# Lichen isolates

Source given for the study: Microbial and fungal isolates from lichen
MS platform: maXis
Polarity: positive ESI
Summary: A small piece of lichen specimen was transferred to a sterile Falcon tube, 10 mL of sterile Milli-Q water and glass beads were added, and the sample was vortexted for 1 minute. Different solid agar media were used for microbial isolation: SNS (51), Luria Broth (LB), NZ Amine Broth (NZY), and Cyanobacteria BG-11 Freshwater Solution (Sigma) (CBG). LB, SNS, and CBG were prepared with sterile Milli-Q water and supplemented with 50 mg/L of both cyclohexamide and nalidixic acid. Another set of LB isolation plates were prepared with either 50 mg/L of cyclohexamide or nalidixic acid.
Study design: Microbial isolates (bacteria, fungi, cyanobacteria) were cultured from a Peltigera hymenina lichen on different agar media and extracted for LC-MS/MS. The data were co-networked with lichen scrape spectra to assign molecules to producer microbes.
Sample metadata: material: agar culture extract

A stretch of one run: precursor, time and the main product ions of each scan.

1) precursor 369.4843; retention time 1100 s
main peaks (> 25 %): 355.073	299.058	198.056	327.208	319.302	357.076	367.262	256.101	362.246	151.891	358.702	250.969	268.283	344.872

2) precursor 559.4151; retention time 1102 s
main peaks (> 25 %): 357.061	557.329	374.104	556.353	172.119	281.297	545.313	303.703	388.170	528.970	300.076	471.002	557.837	173.079

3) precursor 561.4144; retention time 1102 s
main peaks (> 25 %): 559.130	559.383 | other peaks (≤ 25 %): 323.206	452.535	559.885	559.479	230.187	415.237	463.316	342.702	478.877	543.474	442.509	447.752

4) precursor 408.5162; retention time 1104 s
main peaks (> 25 %): 250.177	221.176 | other peaks (≤ 25 %): 266.174	406.299	222.178	278.213	362.308	178.122	192.139	98.030	220.168	216.914	267.172	237.174

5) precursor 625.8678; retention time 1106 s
main peaks (> 25 %): 340.360	115.086	351.293	85.926	266.276	217.100	113.074	166.866	141.070	608.532	314.185	475.362	237.224	261.119

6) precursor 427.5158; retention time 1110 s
main peaks (> 25 %): 425.395	410.381	393.322	132.018	329.157	425.259	135.120	189.092	207.014	407.741	319.254	205.776	366.366	107.969

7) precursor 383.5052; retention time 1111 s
main peaks (> 25 %): 381.207	316.080	229.197	185.006	151.150	340.357	193.209	381.266	103.985	133.092	173.879	297.251	241.185	324.330

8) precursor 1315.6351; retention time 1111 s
main peaks (> 25 %): 521.459	662.476	522.458	663.483	664.492 | other peaks (≤ 25 %): 651.569	1313.975	675.496	661.486	676.500	266.248	652.589	282.121	533.473

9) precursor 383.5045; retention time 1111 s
main peaks (> 25 %): 235.130	367.336	115.056	381.309	159.122	97.101	224.211	186.142	137.058	80.086	116.061	201.175	349.929	341.214

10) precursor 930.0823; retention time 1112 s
main peaks (> 25 %): 925.604	706.445	645.351	926.619	637.533	927.616	347.940	560.462	302.922	471.342	543.437	927.894	646.338	707.444

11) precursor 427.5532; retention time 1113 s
main peaks (> 25 %): 181.960	370.765	281.873	385.204	147.118	254.973	158.964	370.332	425.354	410.303	331.268	396.234	289.173	425.221

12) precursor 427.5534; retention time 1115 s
main peaks (> 25 %): 302.932	251.285	174.047	209.210	354.286	118.085	119.051	416.380	187.142	385.347	164.077	385.169	236.991	311.290

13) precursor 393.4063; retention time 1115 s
main peaks (> 25 %): 391.251	325.290	263.137	291.923	313.168	391.331	137.133	199.789	161.017	270.217	197.926	373.164	168.991	306.280

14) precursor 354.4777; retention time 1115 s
main peaks (> 25 %): 280.261	315.157	173.803	137.130	315.097	313.280	95.086	258.221	167.134	163.145	115.083	245.222	333.270	216.072

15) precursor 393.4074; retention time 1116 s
main peaks (> 25 %): 391.197	198.127	136.916	331.173	309.139	240.268	295.197	317.286	324.276	224.921	391.236	207.074	371.341	162.912

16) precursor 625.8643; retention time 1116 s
main peaks (> 25 %): 340.358	115.087	351.301	341.365	311.301	174.131	351.155	354.320	582.374	139.090	269.250	159.082	481.257	375.231

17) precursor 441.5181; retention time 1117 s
main peaks (> 25 %): 439.372	438.417	439.338	421.360	299.065	294.137	357.943	383.318	422.368	317.872	439.397	261.126	439.130	439.200

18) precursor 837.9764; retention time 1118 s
main peaks (> 25 %): 173.081	408.311	706.443	283.841	217.112	221.180	250.177	455.275	136.072	456.288	478.997	406.283	220.169	362.293

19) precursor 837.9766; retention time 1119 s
main peaks (> 25 %): 408.307	455.276	455.308	250.174	266.174	221.177	396.253	251.179	456.318	409.317	835.632	385.174	454.286	306.209

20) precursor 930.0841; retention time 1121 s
main peaks (> 25 %): 645.352	353.290	927.615	548.422	927.735	732.471	926.861	212.089	545.341	325.214	108.039	684.456	547.166	927.821

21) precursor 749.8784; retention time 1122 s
main peaks (> 25 %): 712.405	734.562	465.922	236.171	658.460	688.544	747.532	361.157	229.084	181.124	591.048	213.014	335.208	340.163

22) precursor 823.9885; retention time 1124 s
main peaks (> 25 %): 441.290	461.424	215.169	675.579	802.868	821.595	226.951	285.174	238.148	157.127	408.319	821.650	176.132	298.154

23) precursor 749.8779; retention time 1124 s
main peaks (> 25 %): 747.382	709.405	629.449	711.383	251.134	315.210	389.278	575.351	151.162	300.274	405.802	275.004	195.005	484.365

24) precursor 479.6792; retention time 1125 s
main peaks (> 25 %): 461.429	441.300	421.359	462.435	225.140	321.327 | other peaks (≤ 25 %): 412.483	423.372	319.310	215.180	226.149	199.887	373.895	321.233

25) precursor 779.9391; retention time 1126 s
main peaks (> 25 %): 777.563	234.053	176.912	747.665	777.878	776.126	265.939	776.763	470.301	432.212	149.099	203.121	407.944	434.353

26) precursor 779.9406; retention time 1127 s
main peaks (> 25 %): 234.052	777.563	537.482	746.323	718.462	649.911	688.534	257.221	603.967	147.079	701.965	525.551	395.205	205.071

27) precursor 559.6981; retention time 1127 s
main peaks (> 25 %): 217.099	533.376	171.049	223.119	497.121	334.251	140.070	319.157	265.142	481.557	393.214	425.393	311.192	545.430

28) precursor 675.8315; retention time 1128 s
main peaks (> 25 %): 435.283	589.470	588.462	436.284	533.459	534.467	137.068 | other peaks (≤ 25 %): 186.126	673.547	542.475	348.251	590.477	657.480	614.484

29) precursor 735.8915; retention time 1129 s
main peaks (> 25 %): 733.456	732.454	733.509	317.209	167.983	413.201	733.555	212.196	609.226	226.134	299.209	326.224	477.327	719.466

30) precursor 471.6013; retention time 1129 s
main peaks (> 25 %): 469.331	155.151	171.104	454.428	327.177	173.083	306.917	433.214	391.980	447.343	470.077	213.163	304.906	333.089

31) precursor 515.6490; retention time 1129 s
main peaks (> 25 %): 207.094	428.205	146.121	217.104	354.368	375.123	503.941	317.177	405.898	511.888	455.275	405.237	495.387	371.160

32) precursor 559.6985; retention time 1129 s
main peaks (> 25 %): 217.108	161.134	296.864	228.122	236.245	557.335	515.952	321.205	197.920	91.024	251.102	446.367	227.110	390.284

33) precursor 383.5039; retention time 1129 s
main peaks (> 25 %): 338.344	97.065	163.155	381.288	123.119	264.837	188.932	380.003	279.144	381.241	203.082	287.035	312.081	129.989

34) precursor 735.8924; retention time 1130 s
main peaks (> 25 %): 732.456	441.297	733.455	146.123	733.583	413.215	541.554	451.235	140.962	515.753	124.930	251.995	655.681	719.406

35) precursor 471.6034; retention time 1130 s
main peaks (> 25 %): 469.302	469.329	298.766	386.730	469.086	424.958	454.445	298.257	469.201	265.952	468.327	452.331	456.339	129.984

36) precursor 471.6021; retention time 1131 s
main peaks (> 25 %): 469.069	469.295	119.034	173.082	469.327	177.871	156.039	452.391	317.960	292.076	314.228	331.173	364.660	130.902

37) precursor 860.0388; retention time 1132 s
main peaks (> 25 %): 441.298	442.302 | other peaks (≤ 25 %): 443.299	239.121	315.146	351.956	472.102	338.777	292.964	595.429	696.518	189.019	482.316	446.399

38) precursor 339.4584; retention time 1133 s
main peaks (> 25 %): 239.166	337.319	331.727	337.197	210.071	283.931	288.158	337.091	155.992	137.095	289.186	337.147	337.240	172.081

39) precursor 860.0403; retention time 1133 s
main peaks (> 25 %): 441.297	442.302 | other peaks (≤ 25 %): 857.203	521.448	855.790	856.046	568.435	697.470	667.461	165.013	317.162	233.922	500.382	442.159

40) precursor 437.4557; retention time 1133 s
main peaks (> 25 %): 310.788	185.087	357.358	435.225	301.299	316.238	213.206	421.361	179.174	201.076	181.083	292.964	422.357	167.067

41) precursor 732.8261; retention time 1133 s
main peaks (> 25 %): 413.202	131.052	729.464	730.915	552.588	596.172	599.461	405.160	441.293	311.260	217.099	310.146	403.347	442.787

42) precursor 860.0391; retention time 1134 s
main peaks (> 25 %): 441.298	442.301 | other peaks (≤ 25 %): 443.298	697.475	856.206	240.292	309.169	587.353	315.151	351.176	432.480	858.198	339.986	545.208

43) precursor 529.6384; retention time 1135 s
main peaks (> 25 %): 527.481	526.335	527.312	403.255	455.454	462.214	512.436	527.370	129.984	199.046	497.315	512.098	228.903	499.243

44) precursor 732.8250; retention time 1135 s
main peaks (> 25 %): 299.191	225.168	478.237	449.199	456.240	158.031	383.309	300.194	337.098	495.909	399.079	437.290	717.448	225.096

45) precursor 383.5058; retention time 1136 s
main peaks (> 25 %): 375.824	269.971	381.302	267.121	380.844	73.074	269.008	146.120	291.957	381.399	318.251	323.219	311.173	298.961

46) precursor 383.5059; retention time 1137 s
main peaks (> 25 %): 381.287	363.217	311.381	355.001	352.161	249.949	338.345	142.991	163.112	187.984	294.991	343.142	227.143	381.194

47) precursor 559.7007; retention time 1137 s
main peaks (> 25 %): 217.099	459.353	556.360	483.370	217.126	197.866	411.263	529.366	265.164	293.175	401.727	282.144	460.304	227.053

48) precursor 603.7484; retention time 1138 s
main peaks (> 25 %): 173.079	455.280	437.111	155.173	497.591	144.097	508.543	429.989	302.205	253.105	189.041	516.254	557.473	599.764

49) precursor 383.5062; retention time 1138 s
main peaks (> 25 %): 145.947	189.093	374.152	307.206	156.135	224.154	318.969	381.116	271.894	368.275	303.240	265.138	279.995	329.889

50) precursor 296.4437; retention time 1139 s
main peaks (> 25 %): 226.218	170.154	198.188	184.174	111.116	255.250	294.194	54.978	112.121	151.149	97.102	185.171	166.155	180.177

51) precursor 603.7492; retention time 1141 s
main peaks (> 25 %): 239.087	544.432	173.077	558.906	587.543	602.123	601.475	243.122	567.865	167.105	555.378	415.684	534.477	575.849

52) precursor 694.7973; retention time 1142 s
main peaks (> 25 %): 691.463	667.466	691.499	692.465	550.483	427.255	312.213	513.341	654.422	442.319	251.275	441.333 | other peaks (≤ 25 %): 281.171	171.150

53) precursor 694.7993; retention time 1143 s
main peaks (> 25 %): 691.470	667.463	692.469	692.525	691.976	550.545	201.056	668.469 | other peaks (≤ 25 %): 653.435	217.102	673.908	635.437	598.477	550.482

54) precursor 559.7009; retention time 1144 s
main peaks (> 25 %): 557.428	313.854	392.018	551.339	501.414	229.114	444.119	469.394	477.416	556.735	494.001	327.954	467.542	465.020

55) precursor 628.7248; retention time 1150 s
main peaks (> 25 %): 626.439	626.559	625.925	625.638	626.366	617.934	433.271	165.082	606.928	265.109	302.201	626.628	376.194	131.066

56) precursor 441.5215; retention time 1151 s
main peaks (> 25 %): 421.363	438.414	339.283	422.360	286.128	438.806	396.305	333.095	422.884	342.254	386.237	167.041	315.161	91.999

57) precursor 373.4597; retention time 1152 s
main peaks (> 25 %): 174.091	287.054	224.178	287.118	347.958	355.218	145.095	106.055	364.056	241.218	356.218	187.981	284.709	196.121

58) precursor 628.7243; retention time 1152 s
main peaks (> 25 %): 625.622	625.937	626.427	626.564	626.940	573.386	287.149	551.135	106.053	609.511	617.564	217.105	195.128	428.316

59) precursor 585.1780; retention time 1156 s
main peaks (> 25 %): 277.159	265.118	582.403	300.222	366.787	547.054	500.368	354.158	136.107	489.311	582.314	175.132	221.141	581.907

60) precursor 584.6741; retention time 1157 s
main peaks (> 25 %): 581.910	183.094	461.268	173.077	332.199	146.116	581.374	360.270	199.142	582.401	227.134	582.905	328.254	334.185
